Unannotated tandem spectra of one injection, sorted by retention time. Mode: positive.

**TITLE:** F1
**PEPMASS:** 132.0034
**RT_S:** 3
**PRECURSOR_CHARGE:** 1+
| m/e | rel. int. % |
| :--- | :--- |
| 117.9593 | 26 |
| 115.9639 | 49 |
| 113.9636 | 79 |
| 90.9476 | 7 |
| 89.0018 | 11 |
| 88.0041 | 26 |
| 79.9965 | 8 |
| 78.9989 | 21 |
| 75.0260 | 12 |
| 72.9370 | 100 |
END

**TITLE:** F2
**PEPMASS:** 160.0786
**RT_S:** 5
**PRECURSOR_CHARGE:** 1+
| m/e | rel. int. % |
| :--- | :--- |
| 141.9585 | 12 |
| 133.0647 | 5 |
| 127.9791 | 6 |
| 118.0317 | 13 |
| 113.9636 | 100 |
| 97.9687 | 23 |
| 92.0525 | 7 |
| 75.0260 | 8 |
| 72.9370 | 15 |
| 56.9424 | 7 |
END

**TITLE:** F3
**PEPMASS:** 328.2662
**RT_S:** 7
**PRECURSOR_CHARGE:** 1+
| m/e | rel. int. % |
| :--- | :--- |
| 264.8715 | 36 |
| 246.8620 | 82 |
| 236.8773 | 27 |
| 218.8669 | 43 |
| 208.8828 | 25 |
| 190.8720 | 29 |
| 117.0729 | 7 |
| 98.9841 | 100 |
| 93.0365 | 7 |
| 75.0260 | 91 |
END

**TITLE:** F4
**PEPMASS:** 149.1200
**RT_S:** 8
| m/e | rel. int. % |
| :--- | :--- |
| 132.0035 | 38 |
| 131.9295 | 7 |
| 130.9662 | 14 |
| 122.0191 | 12 |
| 121.0282 | 25 |
| 113.9635 | 11 |
| 104.0085 | 14 |
| 89.9399 | 10 |
| 73.0647 | 100 |
| 59.0493 | 47 |
END

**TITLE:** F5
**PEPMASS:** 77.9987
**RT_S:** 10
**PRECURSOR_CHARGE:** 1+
| m/e | rel. int. % |
| :--- | :--- |
| 63.9979 | 100 |
| 62.9900 | 3 |
| 62.0185 | 4 |
| 61.0108 | 37 |
| 56.9649 | 7 |
END

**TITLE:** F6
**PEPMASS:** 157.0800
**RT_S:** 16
| m/e | rel. int. % |
| :--- | :--- |
| 157.0834 | 61 |
| 115.9639 | 100 |
| 114.9659 | 19 |
| 113.9636 | 39 |
| 111.9682 | 96 |
| 106.9919 | 17 |
| 95.9733 | 26 |
| 74.9377 | 24 |
| 72.9370 | 23 |
| 56.9650 | 18 |
END

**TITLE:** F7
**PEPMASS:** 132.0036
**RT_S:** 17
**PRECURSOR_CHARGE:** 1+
| m/e | rel. int. % |
| :--- | :--- |
| 127.9793 | 5 |
| 117.9594 | 9 |
| 115.9639 | 20 |
| 113.9636 | 76 |
| 90.9475 | 9 |
| 89.0018 | 5 |
| 88.0041 | 11 |
| 79.9966 | 4 |
| 78.9988 | 7 |
| 72.9370 | 100 |
END

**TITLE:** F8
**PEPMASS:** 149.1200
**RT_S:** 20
| m/e | rel. int. % |
| :--- | :--- |
| 132.0035 | 40 |
| 131.9298 | 15 |
| 130.9662 | 30 |
| 121.0283 | 23 |
| 113.9636 | 34 |
| 104.0086 | 14 |
| 89.9398 | 20 |
| 73.0647 | 100 |
| 72.9370 | 17 |
| 59.0493 | 59 |
END

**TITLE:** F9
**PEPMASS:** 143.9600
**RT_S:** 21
| m/e | rel. int. % |
| :--- | :--- |
| 126.9721 | 6 |
| 122.0192 | 11 |
| 121.9660 | 17 |
| 104.0086 | 11 |
| 103.9555 | 46 |
| 97.1010 | 5 |
| 84.9596 | 100 |
| 70.0127 | 5 |
| 62.9292 | 7 |
| 55.0545 | 5 |
END

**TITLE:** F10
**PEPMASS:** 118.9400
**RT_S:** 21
| m/e | rel. int. % |
| :--- | :--- |
| 115.9639 | 28 |
| 113.9636 | 47 |
| 102.0129 | 13 |
| 91.0542 | 100 |
| 90.9474 | 10 |
| 88.0039 | 16 |
| 75.0259 | 9 |
| 72.9371 | 29 |
| 56.9648 | 10 |
| 56.9424 | 19 |
END

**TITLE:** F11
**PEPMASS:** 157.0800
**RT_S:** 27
| m/e | rel. int. % |
| :--- | :--- |
| 157.0835 | 33 |
| 139.9631 | 14 |
| 115.9640 | 70 |
| 114.9669 | 12 |
| 113.9636 | 30 |
| 111.9682 | 100 |
| 95.9733 | 30 |
| 74.9376 | 18 |
| 72.9371 | 19 |
| 70.9417 | 14 |
END

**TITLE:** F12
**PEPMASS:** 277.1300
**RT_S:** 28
| m/e | rel. int. % |
| :--- | :--- |
| 253.8808 | 12 |
| 235.8698 | 30 |
| 213.9226 | 8 |
| 207.0308 | 9 |
| 195.9123 | 7 |
| 189.0207 | 19 |
| 173.8692 | 8 |
| 157.0493 | 100 |
| 129.0180 | 24 |
| 115.0389 | 27 |
END

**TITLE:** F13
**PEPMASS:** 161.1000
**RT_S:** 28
| m/e | rel. int. % |
| :--- | :--- |
| 141.9585 | 10 |
| 133.0647 | 10 |
| 127.9794 | 6 |
| 114.9658 | 21 |
| 113.9636 | 100 |
| 99.9690 | 8 |
| 97.9686 | 26 |
| 84.9596 | 21 |
| 72.9371 | 16 |
| 56.9425 | 11 |
END

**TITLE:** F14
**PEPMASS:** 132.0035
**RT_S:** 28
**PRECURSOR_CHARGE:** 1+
| m/e | rel. int. % |
| :--- | :--- |
| 127.9792 | 4 |
| 117.9594 | 5 |
| 115.9639 | 11 |
| 113.9636 | 69 |
| 90.9476 | 8 |
| 89.0019 | 3 |
| 88.0042 | 6 |
| 78.9988 | 4 |
| 72.9370 | 100 |
END

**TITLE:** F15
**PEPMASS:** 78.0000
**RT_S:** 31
| m/e | rel. int. % |
| :--- | :--- |
| 64.3358 | 3 |
| 63.9979 | 100 |
| 62.9897 | 4 |
| 61.0109 | 30 |
| 56.9649 | 8 |
END

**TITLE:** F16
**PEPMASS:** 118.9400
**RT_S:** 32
| m/e | rel. int. % |
| :--- | :--- |
| 118.9428 | 14 |
| 115.9639 | 29 |
| 113.9635 | 37 |
| 91.0541 | 100 |
| 90.9476 | 24 |
| 88.0040 | 11 |
| 75.0258 | 10 |
| 74.9528 | 15 |
| 72.9370 | 55 |
| 56.9424 | 42 |
END

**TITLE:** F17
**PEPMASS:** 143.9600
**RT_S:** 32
| m/e | rel. int. % |
| :--- | :--- |
| 126.9719 | 7 |
| 122.0191 | 10 |
| 121.9660 | 12 |
| 108.9615 | 5 |
| 104.0085 | 9 |
| 103.9554 | 39 |
| 97.1011 | 6 |
| 85.9453 | 6 |
| 84.9596 | 100 |
| 62.9292 | 7 |
END

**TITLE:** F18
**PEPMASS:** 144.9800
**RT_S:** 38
| m/e | rel. int. % |
| :--- | :--- |
| 126.9718 | 15 |
| 122.0191 | 36 |
| 121.9661 | 30 |
| 108.9613 | 11 |
| 104.0086 | 33 |
| 103.9555 | 100 |
| 100.0755 | 20 |
| 85.9454 | 13 |
| 84.9596 | 71 |
| 62.9292 | 16 |
END

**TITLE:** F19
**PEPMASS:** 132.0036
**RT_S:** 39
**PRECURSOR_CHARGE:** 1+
| m/e | rel. int. % |
| :--- | :--- |
| 127.9794 | 4 |
| 117.9594 | 8 |
| 115.9640 | 17 |
| 113.9637 | 73 |
| 90.9477 | 9 |
| 89.0019 | 4 |
| 88.0042 | 9 |
| 78.9989 | 7 |
| 72.9371 | 100 |
END

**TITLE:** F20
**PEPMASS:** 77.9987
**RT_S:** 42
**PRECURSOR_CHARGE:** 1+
| m/e | rel. int. % |
| :--- | :--- |
| 74.4429 | 3 |
| 63.9979 | 100 |
| 63.3610 | 4 |
| 63.2818 | 4 |
| 62.0184 | 4 |
| 61.0108 | 34 |
| 56.9650 | 15 |
END

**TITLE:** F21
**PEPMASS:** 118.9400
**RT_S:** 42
| m/e | rel. int. % |
| :--- | :--- |
| 115.9640 | 35 |
| 113.9636 | 28 |
| 102.0129 | 10 |
| 91.0542 | 100 |
| 88.0041 | 20 |
| 78.9987 | 10 |
| 75.0258 | 11 |
| 72.9371 | 30 |
| 56.9648 | 9 |
| 56.9423 | 16 |
END

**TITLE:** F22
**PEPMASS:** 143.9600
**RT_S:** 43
| m/e | rel. int. % |
| :--- | :--- |
| 126.9721 | 5 |
| 122.0189 | 12 |
| 121.9660 | 12 |
| 108.9613 | 5 |
| 104.0084 | 12 |
| 103.9554 | 39 |
| 97.1010 | 5 |
| 85.9453 | 6 |
| 84.9596 | 100 |
| 62.9292 | 5 |
END

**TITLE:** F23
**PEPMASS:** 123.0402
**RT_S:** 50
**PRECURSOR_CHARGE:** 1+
| m/e | rel. int. % |
| :--- | :--- |
| 100.0241 | 5 |
| 95.0491 | 5 |
| 86.9926 | 11 |
| 82.0136 | 24 |
| 79.0177 | 34 |
| 77.0202 | 6 |
| 70.0125 | 100 |
| 68.9821 | 12 |
| 61.0074 | 86 |
| 56.9650 | 39 |
END

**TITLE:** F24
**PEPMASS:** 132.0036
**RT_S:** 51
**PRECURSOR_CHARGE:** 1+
| m/e | rel. int. % |
| :--- | :--- |
| 127.9792 | 3 |
| 117.9593 | 8 |
| 115.9640 | 18 |
| 113.9636 | 70 |
| 90.9476 | 8 |
| 89.0018 | 3 |
| 88.0042 | 8 |
| 78.9989 | 7 |
| 75.0259 | 3 |
| 72.9371 | 100 |
END

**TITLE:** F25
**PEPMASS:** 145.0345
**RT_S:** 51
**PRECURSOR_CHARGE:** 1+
| m/e | rel. int. % |
| :--- | :--- |
| 128.0190 | 18 |
| 122.0191 | 5 |
| 110.0085 | 78 |
| 104.0085 | 5 |
| 103.9554 | 8 |
| 100.0242 | 4 |
| 86.9925 | 7 |
| 84.9595 | 100 |
| 82.0136 | 20 |
| 68.9821 | 9 |
END

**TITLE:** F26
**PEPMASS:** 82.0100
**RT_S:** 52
| m/e | rel. int. % |
| :--- | :--- |
| 82.0137 | 100 |
| 78.0368 | 6 |
| 71.0290 | 48 |
| 69.0316 | 3 |
| 67.0215 | 4 |
| 62.0239 | 47 |
| 58.9980 | 12 |
| 53.0189 | 12 |
END

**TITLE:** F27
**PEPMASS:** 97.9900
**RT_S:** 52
| m/e | rel. int. % |
| :--- | :--- |
| 90.9475 | 14 |
| 87.0039 | 15 |
| 82.9962 | 5 |
| 81.0696 | 5 |
| 77.9986 | 17 |
| 72.9370 | 48 |
| 71.9402 | 10 |
| 56.9650 | 100 |
END

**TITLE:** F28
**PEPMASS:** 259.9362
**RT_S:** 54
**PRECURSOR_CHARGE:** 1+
| m/e | rel. int. % |
| :--- | :--- |
| 219.0538 | 88 |
| 218.9481 | 80 |
| 217.9520 | 44 |
| 200.9372 | 100 |
| 199.9413 | 57 |
| 191.0588 | 62 |
| 173.0483 | 86 |
| 147.0327 | 15 |
| 129.0222 | 20 |
| 84.9596 | 49 |
END

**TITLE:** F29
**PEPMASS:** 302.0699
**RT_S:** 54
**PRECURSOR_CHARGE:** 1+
| m/e | rel. int. % |
| :--- | :--- |
| 236.9185 | 25 |
| 233.0184 | 35 |
| 232.9252 | 30 |
| 219.8970 | 75 |
| 218.9103 | 71 |
| 216.9508 | 29 |
| 214.9720 | 35 |
| 214.9170 | 100 |
| 198.9405 | 45 |
| 84.9597 | 72 |
END

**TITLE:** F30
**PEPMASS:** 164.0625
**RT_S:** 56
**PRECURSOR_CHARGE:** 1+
| m/e | rel. int. % |
| :--- | :--- |
| 146.9963 | 4 |
| 145.0344 | 6 |
| 124.0243 | 3 |
| 123.0401 | 4 |
| 114.0399 | 4 |
| 100.0242 | 23 |
| 86.9557 | 4 |
| 84.9596 | 17 |
| 83.0143 | 10 |
| 82.0137 | 100 |
END

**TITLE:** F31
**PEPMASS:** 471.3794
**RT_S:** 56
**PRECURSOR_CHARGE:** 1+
| m/e | rel. int. % |
| :--- | :--- |
| 288.8805 | 13 |
| 232.9274 | 18 |
| 230.8891 | 5 |
| 229.8929 | 6 |
| 216.9501 | 22 |
| 214.9174 | 100 |
| 198.9401 | 29 |
| 186.9229 | 15 |
| 158.9272 | 5 |
| 84.9596 | 6 |
END

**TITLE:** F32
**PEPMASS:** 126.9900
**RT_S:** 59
| m/e | rel. int. % |
| :--- | :--- |
| 110.0086 | 82 |
| 100.0242 | 12 |
| 86.9926 | 21 |
| 84.9596 | 96 |
| 82.0136 | 100 |
| 68.9821 | 77 |
| 68.9521 | 4 |
| 66.0189 | 5 |
| 56.9650 | 7 |
END

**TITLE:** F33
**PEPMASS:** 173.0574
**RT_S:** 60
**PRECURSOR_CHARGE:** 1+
| m/e | rel. int. % |
| :--- | :--- |
| 132.9024 | 3 |
| 132.0034 | 8 |
| 131.0190 | 3 |
| 128.0190 | 25 |
| 114.9875 | 4 |
| 110.0085 | 100 |
| 84.9595 | 31 |
| 82.0136 | 12 |
| 68.9821 | 6 |
END

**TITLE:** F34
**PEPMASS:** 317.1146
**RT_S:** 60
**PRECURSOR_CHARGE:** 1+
| m/e | rel. int. % |
| :--- | :--- |
| 232.9268 | 29 |
| 230.8898 | 39 |
| 228.9862 | 27 |
| 216.9501 | 70 |
| 214.9173 | 100 |
| 200.9729 | 13 |
| 198.9398 | 91 |
| 186.9224 | 10 |
| 182.9628 | 11 |
| 84.9596 | 50 |
END

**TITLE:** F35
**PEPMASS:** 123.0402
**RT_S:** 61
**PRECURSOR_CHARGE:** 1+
| m/e | rel. int. % |
| :--- | :--- |
| 100.0243 | 6 |
| 86.9926 | 41 |
| 83.0142 | 4 |
| 82.0137 | 52 |
| 79.0178 | 42 |
| 70.0125 | 100 |
| 69.9828 | 11 |
| 68.9821 | 70 |
| 61.0074 | 85 |
| 56.9650 | 48 |
END

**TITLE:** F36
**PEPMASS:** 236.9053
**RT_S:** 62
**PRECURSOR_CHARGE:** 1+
| m/e | rel. int. % |
| :--- | :--- |
| 219.0537 | 71 |
| 218.9481 | 67 |
| 217.9519 | 38 |
| 200.9371 | 86 |
| 199.9411 | 53 |
| 191.0585 | 58 |
| 173.0484 | 100 |
| 147.0327 | 16 |
| 129.0223 | 20 |
| 84.9596 | 60 |
END

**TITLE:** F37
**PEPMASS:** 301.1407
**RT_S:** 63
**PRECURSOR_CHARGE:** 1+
| m/e | rel. int. % |
| :--- | :--- |
| 301.1410 | 17 |
| 236.9201 | 35 |
| 232.9263 | 15 |
| 219.8985 | 10 |
| 218.9104 | 100 |
| 214.9170 | 82 |
| 198.9414 | 9 |
| 198.8893 | 11 |
| 190.9151 | 11 |
| 84.9594 | 34 |
END

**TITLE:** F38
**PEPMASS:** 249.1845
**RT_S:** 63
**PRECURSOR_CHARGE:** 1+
| m/e | rel. int. % |
| :--- | :--- |
| 231.9262 | 8 |
| 203.9318 | 4 |
| 190.9444 | 7 |
| 176.1199 | 6 |
| 174.8996 | 14 |
| 161.0960 | 100 |
| 160.1249 | 7 |
| 118.0776 | 26 |
| 84.9596 | 9 |
| 70.0651 | 11 |
END

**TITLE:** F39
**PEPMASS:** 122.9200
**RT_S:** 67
| m/e | rel. int. % |
| :--- | :--- |
| 86.9924 | 13 |
| 82.0138 | 48 |
| 79.0178 | 49 |
| 70.0126 | 100 |
| 68.9822 | 29 |
| 68.9021 | 3 |
| 61.0075 | 90 |
| 56.9650 | 57 |
END

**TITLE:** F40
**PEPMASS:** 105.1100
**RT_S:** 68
| m/e | rel. int. % |
| :--- | :--- |
| 105.1101 | 96 |
| 68.9822 | 3 |
| 61.0843 | 9 |
| 60.0809 | 100 |
| 58.0653 | 8 |
END

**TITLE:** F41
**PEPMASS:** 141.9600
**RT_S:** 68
| m/e | rel. int. % |
| :--- | :--- |
| 124.0393 | 6 |
| 113.9637 | 28 |
| 100.0242 | 22 |
| 84.0113 | 17 |
| 83.0143 | 25 |
| 82.0137 | 100 |
| 72.9371 | 7 |
| 70.0126 | 10 |
| 61.0074 | 10 |
| 56.9425 | 7 |
END

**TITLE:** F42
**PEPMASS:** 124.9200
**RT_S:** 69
| m/e | rel. int. % |
| :--- | :--- |
| 108.0443 | 100 |
| 88.9900 | 7 |
| 84.9596 | 100 |
| 84.0113 | 11 |
| 72.0088 | 10 |
| 70.9796 | 13 |
| 70.0124 | 6 |
| 63.0036 | 9 |
| 61.0072 | 8 |
| 56.9648 | 8 |
END

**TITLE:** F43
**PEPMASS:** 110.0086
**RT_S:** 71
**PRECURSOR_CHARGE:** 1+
| m/e | rel. int. % |
| :--- | :--- |
| 88.0042 | 22 |
| 87.0039 | 32 |
| 81.0334 | 11 |
| 79.0178 | 44 |
| 78.9987 | 9 |
| 77.9987 | 25 |
| 72.9371 | 29 |
| 70.0126 | 100 |
| 61.0075 | 67 |
| 56.9650 | 75 |
END

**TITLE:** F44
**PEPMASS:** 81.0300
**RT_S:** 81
| m/e | rel. int. % |
| :--- | :--- |
| 81.0334 | 100 |
| 79.0542 | 3 |
| 54.0421 | 1 |
| 53.0389 | 32 |
| 51.0232 | 2 |
END

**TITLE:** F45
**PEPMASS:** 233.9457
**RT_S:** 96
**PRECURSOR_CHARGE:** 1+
| m/e | rel. int. % |
| :--- | :--- |
| 217.1067 | 100 |
| 187.9405 | 10 |
| 173.0808 | 56 |
| 161.9611 | 11 |
| 155.0699 | 31 |
| 143.9506 | 15 |
| 133.9661 | 12 |
| 116.9633 | 24 |
| 115.9554 | 16 |
| 111.0438 | 26 |
END

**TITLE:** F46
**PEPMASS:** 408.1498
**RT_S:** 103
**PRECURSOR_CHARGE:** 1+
| m/e | rel. int. % |
| :--- | :--- |
| 215.0159 | 16 |
| 212.0638 | 6 |
| 211.0598 | 100 |
| 193.0859 | 21 |
| 179.0340 | 12 |
| 85.0281 | 5 |
END

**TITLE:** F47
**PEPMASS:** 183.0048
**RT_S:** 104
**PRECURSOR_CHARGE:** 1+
| m/e | rel. int. % |
| :--- | :--- |
| 155.0703 | 6 |
| 141.9585 | 31 |
| 133.0283 | 10 |
| 123.0440 | 19 |
| 113.9636 | 100 |
| 105.0334 | 10 |
| 98.9840 | 12 |
| 97.9687 | 28 |
| 95.0490 | 25 |
| 72.9371 | 11 |
END

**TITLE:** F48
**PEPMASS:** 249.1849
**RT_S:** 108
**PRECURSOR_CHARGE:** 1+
| m/e | rel. int. % |
| :--- | :--- |
| 176.1195 | 6 |
| 162.1001 | 5 |
| 161.0959 | 100 |
| 160.1247 | 6 |
| 150.0675 | 3 |
| 133.1008 | 4 |
| 133.0647 | 4 |
| 118.0775 | 26 |
| 84.0807 | 10 |
END

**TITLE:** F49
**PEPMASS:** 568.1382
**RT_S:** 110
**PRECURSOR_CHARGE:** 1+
| m/e | rel. int. % |
| :--- | :--- |
| 245.0597 | 5 |
| 243.0432 | 25 |
| 235.0210 | 6 |
| 231.0428 | 48 |
| 177.0326 | 100 |
| 170.0288 | 5 |
| 146.0379 | 5 |
| 136.0393 | 18 |
| 131.0453 | 5 |
| 130.0496 | 14 |
END

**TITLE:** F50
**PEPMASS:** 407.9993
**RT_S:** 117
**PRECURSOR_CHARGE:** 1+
| m/e | rel. int. % |
| :--- | :--- |
| 340.2965 | 8 |
| 211.0955 | 13 |
| 211.0600 | 100 |
| 193.0848 | 10 |
| 193.0508 | 10 |
| 179.0338 | 7 |
| 167.0706 | 68 |
| 137.0600 | 34 |
| 85.0283 | 10 |
| 79.1068 | 7 |
END

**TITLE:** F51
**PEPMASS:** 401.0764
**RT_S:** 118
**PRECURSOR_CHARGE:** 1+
| m/e | rel. int. % |
| :--- | :--- |
| 219.0181 | 22 |
| 201.0070 | 32 |
| 141.0542 | 56 |
| 137.0596 | 11 |
| 127.0386 | 10 |
| 109.0283 | 60 |
| 98.9838 | 100 |
| 97.0282 | 31 |
| 85.0282 | 51 |
| 69.0331 | 9 |
END

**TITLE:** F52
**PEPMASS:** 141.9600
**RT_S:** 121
| m/e | rel. int. % |
| :--- | :--- |
| 125.0232 | 4 |
| 124.0757 | 3 |
| 113.9636 | 4 |
| 110.0315 | 10 |
| 109.0283 | 100 |
| 95.0854 | 3 |
| 81.0698 | 3 |
| 81.0334 | 14 |
END

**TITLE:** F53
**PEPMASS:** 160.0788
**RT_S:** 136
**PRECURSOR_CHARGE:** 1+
| m/e | rel. int. % |
| :--- | :--- |
| 141.9585 | 14 |
| 133.0647 | 14 |
| 127.9792 | 6 |
| 118.0318 | 24 |
| 113.9636 | 100 |
| 97.9687 | 23 |
| 92.0525 | 13 |
| 75.0260 | 15 |
| 72.9371 | 14 |
| 56.9425 | 6 |
END

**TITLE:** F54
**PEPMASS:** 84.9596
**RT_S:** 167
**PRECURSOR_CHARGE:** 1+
| m/e | rel. int. % |
| :--- | :--- |
| 84.9594 | 66 |
| 80.0152 | 36 |
| 67.0541 | 75 |
| 67.0165 | 56 |
| 57.0337 | 75 |
| 56.9649 | 100 |
END

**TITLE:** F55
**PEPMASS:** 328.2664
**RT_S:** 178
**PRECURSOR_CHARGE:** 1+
| m/e | rel. int. % |
| :--- | :--- |
| 288.3375 | 4 |
| 215.0200 | 4 |
| 192.8391 | 4 |
| 189.8787 | 4 |
| 132.0438 | 13 |
| 119.9410 | 3 |
| 117.0731 | 6 |
| 98.9842 | 100 |
| 75.0261 | 63 |
| 50.9841 | 3 |
END

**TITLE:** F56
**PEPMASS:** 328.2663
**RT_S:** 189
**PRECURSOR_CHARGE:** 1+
| m/e | rel. int. % |
| :--- | :--- |
| 286.2213 | 13 |
| 229.2197 | 4 |
| 189.8762 | 4 |
| 136.8296 | 5 |
| 132.0442 | 7 |
| 117.0733 | 4 |
| 98.9840 | 100 |
| 78.1007 | 3 |
| 75.0260 | 82 |
| 65.9241 | 4 |
END

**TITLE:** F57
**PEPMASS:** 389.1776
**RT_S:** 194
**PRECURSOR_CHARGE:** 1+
| m/e | rel. int. % |
| :--- | :--- |
| 389.1770 | 100 |
| 320.1822 | 7 |
| 257.9976 | 7 |
| 236.0921 | 13 |
| 193.0493 | 8 |
| 154.1516 | 7 |
| 138.0677 | 7 |
| 123.0440 | 13 |
| 111.0440 | 15 |
| 101.0596 | 7 |
END

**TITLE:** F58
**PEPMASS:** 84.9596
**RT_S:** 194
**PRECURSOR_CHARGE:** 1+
| m/e | rel. int. % |
| :--- | :--- |
| 84.9596 | 80 |
| 67.0543 | 82 |
| 57.0336 | 63 |
| 56.9650 | 100 |
| 51.0683 | 46 |
END

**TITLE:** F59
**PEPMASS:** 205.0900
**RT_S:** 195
| m/e | rel. int. % |
| :--- | :--- |
| 163.9399 | 57 |
| 149.0231 | 100 |
| 145.9295 | 62 |
| 141.9583 | 9 |
| 135.9450 | 15 |
| 128.9504 | 24 |
| 96.9607 | 25 |
| 73.9448 | 9 |
| 57.0699 | 11 |
| 55.9345 | 10 |
END

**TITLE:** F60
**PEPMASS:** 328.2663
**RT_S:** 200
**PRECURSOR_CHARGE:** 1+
| m/e | rel. int. % |
| :--- | :--- |
| 286.2194 | 5 |
| 268.9248 | 3 |
| 203.8991 | 3 |
| 136.8635 | 4 |
| 117.0729 | 13 |
| 98.9841 | 100 |
| 93.0366 | 6 |
| 75.0260 | 72 |
END

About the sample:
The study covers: Bacteria, Fungi
Acquired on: Q Exactive Plus
Sample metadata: extract: 50% methanol soak; material: wood shavings extract; method: reverse phase LC-MS/MS, Q Exactive Plus
Project: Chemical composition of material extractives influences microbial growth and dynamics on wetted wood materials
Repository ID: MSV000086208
